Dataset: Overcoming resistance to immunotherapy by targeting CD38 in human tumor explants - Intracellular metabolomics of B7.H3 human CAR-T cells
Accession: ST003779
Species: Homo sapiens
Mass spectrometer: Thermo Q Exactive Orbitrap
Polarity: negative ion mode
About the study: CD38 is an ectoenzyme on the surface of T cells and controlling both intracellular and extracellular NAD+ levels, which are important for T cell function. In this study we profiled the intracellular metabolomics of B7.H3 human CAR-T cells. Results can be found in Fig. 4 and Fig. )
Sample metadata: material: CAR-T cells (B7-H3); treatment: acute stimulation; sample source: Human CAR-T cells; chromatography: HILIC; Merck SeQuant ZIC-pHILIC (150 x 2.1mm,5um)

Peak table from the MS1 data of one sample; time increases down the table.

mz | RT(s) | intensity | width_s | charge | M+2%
135.029 | 280 | 5.0e5 | 23 | - | -
639.151 | 280 | 3.0e5 | 32 | 1 | -
313.037 | 280 | 2.5e5 | 27 | - | -
583.074 | 280 | 2.5e5 | 13 | - | -
148.040 | 280 | 1.6e5 | 217 | - | -
184.025 | 280 | 1.6e5 | 68 | - | -
347.042 | 280 | 1.5e5 | 16 | - | -
575.089 | 281 | 6.7e5 | 15 | 1 | -
183.029 | 281 | 4.3e5 | 30 | - | -
125.024 | 281 | 4.1e5 | 31 | - | -
185.009 | 281 | 3.9e5 | 23 | - | -
468.991 | 281 | 3.6e5 | 28 | - | -
157.014 | 281 | 2.8e5 | 74 | - | -
390.018 | 281 | 2.6e5 | 22 | - | -
328.981 | 281 | 2.5e5 | 17 | - | -
155.002 | 281 | 1.6e5 | 17 | - | -
270.033 | 281 | 1.5e5 | 23 | - | -
153.030 | 282 | 1.3e6 | 32 | - | -
132.056 | 282 | 1.1e6 | 6 | - | -
221.066 | 282 | 1.0e6 | 36 | - | -
225.040 | 282 | 6.3e5 | 23 | - | -
315.035 | 282 | 5.0e5 | 24 | - | -
213.088 | 282 | 3.8e5 | 19 | - | -
174.017 | 282 | 3.3e5 | 20 | - | -
166.051 | 282 | 2.9e5 | 17 | - | -
321.046 | 282 | 2.0e5 | 25 | - | -
112.971 | 282 | 2.0e5 | 13 | - | -
175.016 | 282 | 1.7e5 | 25 | - | -
245.010 | 282 | 1.5e5 | 19 | - | -
232.924 | 283 | 9.7e5 | 6 | - | -
210.040 | 283 | 7.9e5 | 20 | 1 | -
303.035 | 283 | 6.2e5 | 22 | 1 | -
319.030 | 283 | 5.4e5 | 19 | - | -
331.047 | 283 | 5.1e5 | 7 | - | -
350.036 | 283 | 4.4e5 | 31 | - | -
139.003 | 283 | 4.2e5 | 24 | - | -
240.051 | 283 | 2.7e5 | 30 | - | -
252.051 | 283 | 2.3e5 | 22 | - | -
133.014 | 283 | 1.9e5 | 50 | - | -
303.053 | 283 | 1.9e5 | 17 | - | -
498.110 | 283 | 1.7e5 | 15 | - | -
213.040 | 284 | 2.0e5 | 34 | - | -
271.045 | 284 | 1.7e5 | 37 | - | -
529.094 | 285 | 3.3e5 | 27 | - | -
511.083 | 285 | 2.2e5 | 21 | - | -
277.056 | 285 | 2.1e5 | 57 | - | -
479.068 | 285 | 1.9e5 | 35 | - | -
337.067 | 287 | 4.5e5 | 37 | - | -
153.019 | 287 | 4.3e5 | 34 | - | -
442.080 | 287 | 2.9e5 | 27 | - | -
122.036 | 288 | 1.3e6 | 6 | - | -
157.052 | 288 | 1.2e6 | 6 | - | -
175.062 | 288 | 1.1e6 | 6 | - | -
118.041 | 288 | 9.0e5 | 6 | - | -
133.052 | 288 | 8.9e5 | 6 | - | -
159.067 | 288 | 8.4e5 | 6 | - | -
186.078 | 288 | 8.1e5 | 6 | - | -
189.078 | 288 | 7.5e5 | 6 | - | -
150.067 | 288 | 7.3e5 | 6 | - | -
147.067 | 288 | 7.2e5 | 6 | - | -
130.041 | 288 | 7.1e5 | 6 | - | -
82.041 | 288 | 7.0e5 | 6 | - | -
162.067 | 288 | 6.9e5 | 6 | - | -
179.057 | 288 | 6.8e5 | 7 | - | -
202.073 | 288 | 6.6e5 | 6 | - | -
177.078 | 288 | 6.2e5 | 7 | - | -
108.020 | 288 | 6.2e5 | 6 | - | -
187.062 | 288 | 5.9e5 | 6 | - | -
198.078 | 288 | 5.7e5 | 6 | - | -
173.083 | 288 | 5.6e5 | 5 | - | -
161.047 | 288 | 5.4e5 | 7 | - | -
152.046 | 288 | 4.8e5 | 6 | - | -
92.025 | 288 | 4.4e5 | 6 | - | -
146.072 | 288 | 4.1e5 | 10 | - | -
191.057 | 288 | 3.9e5 | 5 | - | -
97.040 | 288 | 3.8e5 | 5 | - | -
228.089 | 288 | 3.6e5 | 9 | - | -
113.035 | 288 | 3.5e5 | 5 | - | -
141.019 | 288 | 3.2e5 | 46 | - | -
127.051 | 288 | 2.6e5 | 14 | - | -
130.051 | 288 | 2.0e5 | 50 | - | -
196.072 | 288 | 2.0e5 | 35 | - | -
242.067 | 288 | 1.6e5 | 52 | - | -
276.099 | 289 | 1.5e5 | 25 | - | -
171.030 | 291 | 7.1e5 | 39 | - | -
242.030 | 291 | 6.2e5 | 32 | - | -
284.041 | 291 | 4.1e5 | 37 | - | -
254.078 | 292 | 7.7e5 | 41 | - | -
156.075 | 292 | 5.3e5 | 16 | - | -
308.115 | 292 | 3.8e5 | 60 | - | -
147.045 | 292 | 1.8e5 | 15 | - | -
561.121 | 294 | 1.6e5 | 31 | - | -
175.062 | 295 | 1.3e6 | 5 | - | -
159.067 | 295 | 1.3e6 | 5 | - | -
120.056 | 295 | 1.1e6 | 5 | - | -
130.041 | 295 | 1.1e6 | 5 | - | -
147.067 | 295 | 9.9e5 | 5 | - | -
186.078 | 295 | 9.8e5 | 5 | - | -
189.078 | 295 | 9.7e5 | 6 | - | -
150.067 | 295 | 9.7e5 | 5 | - | -
